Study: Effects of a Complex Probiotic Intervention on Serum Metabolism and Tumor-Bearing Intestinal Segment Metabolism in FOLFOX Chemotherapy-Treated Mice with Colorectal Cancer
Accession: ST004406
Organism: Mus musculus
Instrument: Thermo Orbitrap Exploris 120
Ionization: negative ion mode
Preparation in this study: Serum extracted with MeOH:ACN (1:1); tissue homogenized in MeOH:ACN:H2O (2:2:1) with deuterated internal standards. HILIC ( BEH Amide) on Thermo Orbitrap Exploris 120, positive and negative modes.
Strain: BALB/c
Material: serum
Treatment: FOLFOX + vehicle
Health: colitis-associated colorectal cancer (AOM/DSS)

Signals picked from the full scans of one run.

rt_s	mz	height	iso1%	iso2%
100	222.025	8.3e5	-	-
100	1050.680	5.3e5	-	-
100	579.388	1.5e6	-	-
100	817.596	1.5e6	65	-
100	71.013	1.3e6	-	-
100	137.986	1.1e6	-	-
100	137.035	1.0e6	-	-
100	149.045	9.9e5	-	-
100	273.169	8.5e5	-	-
100	443.255	7.4e5	-	-
100	99.008	6.6e5	-	-
100	186.076	5.5e5	-	-
100	309.206	4.9e5	-	-
100	577.372	4.7e5	-	-
100	363.072	3.6e5	-	-
100	787.549	3.4e5	-	-
100	821.509	3.3e5	-	-
100	197.021	3.3e5	-	-
100	135.030	3.0e5	-	-
100	79.957	2.4e5	-	-
100	219.122	2.4e5	-	-
101	230.039	1.7e6	-	-
101	85.063	1.5e6	-	-
101	779.579	1.4e6	40	44
101	883.528	1.4e6	55	-
101	790.568	1.4e6	-	-
101	82.282	1.3e6	-	-
101	789.564	1.3e6	-	-
101	287.089	1.2e6	-	-
101	144.045	1.1e6	-	-
101	715.571	1.1e6	49	-
101	232.975	9.7e5	-	-
101	191.019	9.4e5	-	-
101	777.564	8.5e5	67	-
101	795.592	8.3e5	45	-
101	85.174	7.6e5	-	-
101	839.496	7.2e5	-	-
101	823.522	6.5e5	-	-
101	195.032	6.5e5	-	-
101	136.891	6.5e5	-	-
101	689.549	6.3e5	-	-
101	99.045	5.9e5	-	-
101	713.557	5.5e5	-	-
101	84.839	5.4e5	-	-
101	749.532	5.4e5	-	-
101	841.491	5.4e5	-	-
101	332.075	5.3e5	-	-
101	217.028	4.9e5	-	-
101	85.285	4.3e5	-	-
101	271.153	4.1e5	-	-
101	163.039	4.0e5	-	-
101	303.011	3.9e5	-	-
101	711.517	3.4e5	-	-
101	816.578	3.3e5	-	-
101	105.019	3.2e5	-	-
101	116.035	3.2e5	-	-
101	198.016	3.0e5	-	-
101	119.946	2.9e5	-	-
101	289.086	2.7e5	-	-
101	831.612	2.6e5	-	-
101	257.066	2.6e5	-	-
101	142.050	2.5e5	-	-
101	759.516	1.9e5	-	-
101	840.488	1.9e5	-	-
102	883.613	1.8e6	-	-
102	394.102	1.5e6	-	-
102	894.631	1.4e6	47	-
102	112.985	1.1e6	-	-
102	122.975	9.4e5	-	-
102	226.011	8.0e5	-	-
102	919.591	7.3e5	-	-
102	84.950	7.1e5	-	-
102	81.724	6.8e5	-	-
102	165.018	5.4e5	-	-
102	895.575	5.2e5	-	-
102	825.517	4.7e5	-	-
102	208.027	4.1e5	-	-
102	205.028	4.1e5	-	-
102	154.947	4.0e5	-	-
102	184.385	3.7e5	-	-
102	227.043	3.5e5	-	-
102	283.066	3.4e5	-	-
102	299.185	2.9e5	-	-
102	843.657	2.6e5	-	-
102	115.003	2.5e5	-	-
102	317.122	2.5e5	-	-
102	440.176	1.9e5	-	-
102	211.000	1.6e5	-	-
102	185.021	6.9e5	-	-
102	267.107	4.8e5	-	-
102	869.669	4.3e5	59	-
102	373.148	3.9e5	-	-
102	279.133	3.8e5	-	-
102	617.270	3.7e5	-	-
102	392.209	3.6e5	-	-
102	170.081	3.3e5	-	-
102	119.034	2.9e5	-	-
102	82.393	2.2e5	-	-
102	125.899	2.2e5	-	-
102	226.056	2.1e5	-	-
102	329.150	2.1e5	-	-
103	163.060	1.1e6	-	-
103	871.686	9.9e5	65	-
103	131.034	9.0e5	-	-
103	469.098	8.9e5	22	-
103	986.548	5.0e5	-	-
103	204.029	4.9e5	-	-
103	785.578	4.4e5	-	-
103	593.370	4.2e5	-	-
103	82.172	4.0e5	-	-
103	381.145	3.9e5	-	-
103	496.245	3.8e5	-	-
103	859.600	3.7e5	-	-
103	87.735	3.7e5	-	-
103	838.482	3.5e5	-	-
103	861.547	3.3e5	-	-
103	773.576	2.6e5	-	-
103	893.580	2.3e5	-	-
103	87.846	1.8e5	-	-
103	89.512	1.4e5	-	-
104	775.592	1.5e6	44	-
104	594.377	9.8e5	58	-
104	605.297	8.4e5	-	-
104	685.526	6.4e5	56	-
104	129.055	6.2e5	-	-
104	345.169	6.1e5	-	-
104	923.592	5.9e5	59	-
104	147.065	4.8e5	-	-
104	123.901	4.2e5	-	-
104	822.508	4.1e5	-	-
104	297.242	3.1e5	-	-
104	236.104	2.7e5	-	-
104	304.235	2.1e5	-	-
104	468.101	2.0e5	-	-
104	241.216	2.0e5	-	-
104	295.226	1.8e5	-	-
104	577.298	1.6e6	-	-
104	214.026	1.2e6	-	-
104	134.060	1.1e6	-	-
104	293.174	1.0e6	-	-
104	87.045	8.9e5	-	-
104	116.928	6.9e5	-	-
104	744.561	6.0e5	-	-
104	335.100	4.6e5	-	-
104	580.862	3.9e5	-	-
104	415.158	3.2e5	-	-
104	133.050	3.0e5	-	-
104	255.240	1.6e5	-	-
105	725.516	2.2e6	49	-
105	182.075	1.4e6	-	-
105	219.058	1.2e6	-	-
105	84.843	6.9e5	-	-
105	878.598	5.5e5	69	-
105	84.396	5.1e5	-	-
105	835.511	4.8e5	48	-
105	139.092	4.3e5	-	-
105	216.023	3.9e5	-	-
105	184.097	3.8e5	-	-
105	673.523	3.5e5	-	-
105	221.055	2.9e5	-	-
105	80.391	2.3e5	-	-
105	190.396	2.2e5	-	-
106	188.092	2.0e6	-	-
106	176.038	1.7e6	-	-
106	819.621	1.5e6	51	-
106	843.580	1.3e6	43	-
106	819.537	1.1e6	45	36
106	181.086	7.8e5	-	-
106	317.159	7.3e5	-	-
106	701.410	6.4e5	-	-
106	73.029	6.3e5	-	-
106	859.553	6.2e5	51	-
106	605.364	6.2e5	-	-
106	189.058	5.8e5	-	-
106	816.570	4.0e5	-	-
106	581.870	3.3e5	-	-
106	83.063	3.0e5	-	-
106	674.528	2.7e5	-	-
106	819.490	2.0e5	-	-
106	610.407	1.9e5	-	-
106	112.051	1.7e5	-	-
106	750.537	1.1e6	-	-
106	193.061	1.0e6	-	-
106	265.118	8.5e5	-	-
106	874.661	6.1e5	55	-
106	130.087	3.9e5	-	-
106	640.412	3.9e5	-	-
106	597.394	2.5e5	-	-
106	670.368	2.3e5	-	-
106	919.567	1.9e5	-	-
106	83.174	1.2e5	-	-
107	629.319	1.6e6	31	-
107	614.452	1.1e6	38	-
107	642.483	1.0e6	48	-
107	803.587	9.3e5	53	-
107	701.558	8.9e5	-	-
107	531.316	6.9e5	-	-
107	244.081	5.9e5	-	-
107	975.570	4.1e5	-	-
107	644.498	3.7e5	-	-
